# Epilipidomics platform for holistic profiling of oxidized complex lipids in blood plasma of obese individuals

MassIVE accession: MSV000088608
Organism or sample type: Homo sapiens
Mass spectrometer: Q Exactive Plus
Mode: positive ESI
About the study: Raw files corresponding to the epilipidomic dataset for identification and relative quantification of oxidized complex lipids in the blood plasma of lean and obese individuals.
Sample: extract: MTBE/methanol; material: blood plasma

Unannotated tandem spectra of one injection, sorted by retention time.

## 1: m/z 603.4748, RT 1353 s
DOMINANT, over 60%	55.0551, 69.0708, 81.0705, 83.0864, 95.0860, 262.2531, 263.2554
MAJOR, 25 to 60%	67.0550, 107.0861, 109.1018, 114.8785, 121.1013, 129.1631, 155.1640, 183.8845, 303.0788, 377.8634, 577.2166, 600.1287

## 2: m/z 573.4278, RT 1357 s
DOMINANT, over 60%	71.3197
MAJOR, 25 to 60%	97.7076
MINOR, 5 to 25%	52.2837, 52.3505, 67.0984, 86.4742, 97.7016, 111.7156, 130.3106, 136.3076, 387.2503, 497.5068

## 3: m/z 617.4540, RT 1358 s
DOMINANT, over 60%	86.0970
MAJOR, 25 to 60%	67.0017, 186.8530, 262.1156, 400.4191, 500.2981

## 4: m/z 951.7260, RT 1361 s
DOMINANT, over 60%	67.0551, 81.0705, 95.0859
MAJOR, 25 to 60%	93.0704, 109.1018, 121.1007, 398.4435, 403.9822, 682.7006

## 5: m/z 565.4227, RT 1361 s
DOMINANT, over 60%	57.0707, 71.0863, 95.0863, 282.2775
MAJOR, 25 to 60%	64.9310, 81.0704, 85.1020, 281.2959, 383.0356, 562.4902

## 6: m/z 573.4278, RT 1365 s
DOMINANT, over 60%	57.0709, 204.9062, 256.9633, 294.3402, 359.0518, 376.0537, 537.6790, 546.5547, 568.8281

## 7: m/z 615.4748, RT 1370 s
DOMINANT, over 60%	89.0602
MAJOR, 25 to 60%	51.9489, 109.0732, 284.8448, 374.9305

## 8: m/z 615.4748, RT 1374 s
DOMINANT, over 60%	89.0602
MAJOR, 25 to 60%	233.7529, 284.8379, 319.0691

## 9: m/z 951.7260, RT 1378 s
DOMINANT, over 60%	67.0551, 81.0705, 93.0704
MAJOR, 25 to 60%	69.0707, 95.0861, 119.1483, 285.9010, 576.6528, 622.9799

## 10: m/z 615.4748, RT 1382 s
DOMINANT, over 60%	57.0708, 71.0863, 85.1020, 89.0605
MAJOR, 25 to 60%	54.8927, 66.9485, 95.0858, 109.1015, 162.9612, 373.3230, 382.2071, 417.1312, 506.3426

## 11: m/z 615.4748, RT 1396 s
DOMINANT, over 60%	57.0709, 89.0603
MAJOR, 25 to 60%	69.9469, 85.1018, 95.0861, 109.9129, 144.9803, 159.0748, 379.6899, 438.3016, 556.7318, 610.1239

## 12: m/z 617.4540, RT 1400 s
DOMINANT, over 60%	86.0975, 119.0086, 299.7205, 422.9655, 527.0728, 561.8336

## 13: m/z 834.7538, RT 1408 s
DOMINANT, over 60%	67.0550, 81.0704, 83.0861, 86.0969, 91.0577, 95.0859
MAJOR, 25 to 60%	64.9427, 69.0706, 71.0863, 85.1014, 93.0702, 97.0685, 107.0857, 123.1169, 132.0523, 184.0726, 197.1455, 297.8365, 301.8317, 364.4262, 449.7327, 684.2233

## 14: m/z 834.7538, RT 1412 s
DOMINANT, over 60%	81.0704, 83.0862, 85.1018, 91.0578, 95.0860, 184.0732
MAJOR, 25 to 60%	67.0551, 70.0034, 71.0861, 76.9335, 97.1015, 109.1018, 272.9624, 299.0593, 301.0592

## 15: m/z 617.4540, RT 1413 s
DOMINANT, over 60%	55.0186, 115.0215, 143.0158
MAJOR, 25 to 60%	57.0706, 59.0498, 69.0705, 81.0705, 83.0865, 86.0971, 89.0062, 105.8968, 328.2046, 375.7055, 478.5716

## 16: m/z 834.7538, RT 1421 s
DOMINANT, over 60%	91.0581, 184.0730
MAJOR, 25 to 60%	69.0708, 95.0863, 97.1015, 121.1021, 299.0600, 554.4744

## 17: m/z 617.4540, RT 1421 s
DOMINANT, over 60%	58.0341, 79.9451, 108.0438, 330.6950, 434.2503, 460.8387, 486.5759

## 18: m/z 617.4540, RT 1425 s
DOMINANT, over 60%	69.0707, 77.0055, 81.0703, 83.0865, 95.0860, 109.8843, 247.1301, 248.1353, 531.3860
MAJOR, 25 to 60%	72.9741, 173.0111

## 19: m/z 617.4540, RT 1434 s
DOMINANT, over 60%	86.0971
MAJOR, 25 to 60%	91.9320, 138.9190, 164.0359, 166.0711, 352.8251

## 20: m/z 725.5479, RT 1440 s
DOMINANT, over 60%	60.0565
MINOR, 5 to 25%	52.0002, 57.0706, 60.0818, 77.9695, 227.7738, 284.7074, 309.0952, 525.7242, 576.1370
TRACE, up to 5%	75.0675, 289.7069, 307.0687, 423.6876

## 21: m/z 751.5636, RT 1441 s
DOMINANT, over 60%	86.0971
MINOR, 5 to 25%	57.0709, 69.0708, 87.1003, 184.0402, 267.8445, 270.8343, 489.1225, 617.8105, 688.3326
TRACE, up to 5%	56.0432, 125.1127

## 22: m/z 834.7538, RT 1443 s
DOMINANT, over 60%	81.0705, 91.0580, 95.0857, 184.0728
MAJOR, 25 to 60%	69.0707, 71.0864, 83.0863, 86.0967, 87.1142, 91.8611, 109.1016, 149.1311, 397.2834, 514.0344, 587.2213, 723.0123, 762.4073

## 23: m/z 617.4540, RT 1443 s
DOMINANT, over 60%	57.0708, 93.0481, 95.0858, 171.0487, 172.8405, 174.9543, 191.8301, 240.9663, 594.8604, 613.1502

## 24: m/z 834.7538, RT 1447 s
DOMINANT, over 60%	184.0731
MAJOR, 25 to 60%	63.9335, 81.0704, 95.0860, 97.9907, 109.1015, 111.1181, 114.0999, 164.9220, 198.9901, 203.8608, 383.1315, 429.5039, 535.4843, 759.9523

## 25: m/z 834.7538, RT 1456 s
DOMINANT, over 60%	69.0706, 91.0579, 184.0732
MAJOR, 25 to 60%	60.0790, 83.0858, 272.1267

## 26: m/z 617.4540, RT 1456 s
DOMINANT, over 60%	71.2437
MINOR, 5 to 25%	56.6063, 61.7264, 71.2482, 73.4444, 74.6253, 90.4302, 97.7085, 114.8201, 164.8924

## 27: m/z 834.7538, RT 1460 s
DOMINANT, over 60%	184.0734
MAJOR, 25 to 60%	86.0970, 91.0579, 167.0559, 214.0842

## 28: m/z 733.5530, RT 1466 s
DOMINANT, over 60%	120.9956
MAJOR, 25 to 60%	102.9852
MINOR, 5 to 25%	55.0188, 57.0708, 71.0863, 74.9907, 85.1018, 121.9990, 193.0165
TRACE, up to 5%	97.1016, 227.9416

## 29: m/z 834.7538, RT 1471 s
DOMINANT, over 60%	86.0971, 91.0579, 184.0736
MAJOR, 25 to 60%	299.0613, 496.3883, 569.3038

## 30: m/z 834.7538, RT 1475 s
DOMINANT, over 60%	91.0579, 184.0733
MAJOR, 25 to 60%	68.9631, 75.0774, 366.0246, 534.3664, 572.2078

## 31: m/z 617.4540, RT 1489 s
DOMINANT, over 60%	76.0492, 194.1871, 277.0337, 304.2859

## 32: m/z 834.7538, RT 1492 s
DOMINANT, over 60%	91.0579
MAJOR, 25 to 60%	86.0970, 184.0737, 285.0105

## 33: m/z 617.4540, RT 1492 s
DOMINANT, over 60%	71.2441
MAJOR, 25 to 60%	71.2398, 97.7069
MINOR, 5 to 25%	52.7684, 57.4846, 59.3070, 100.8109, 190.4840, 203.5560, 206.8023, 339.8600, 378.3223
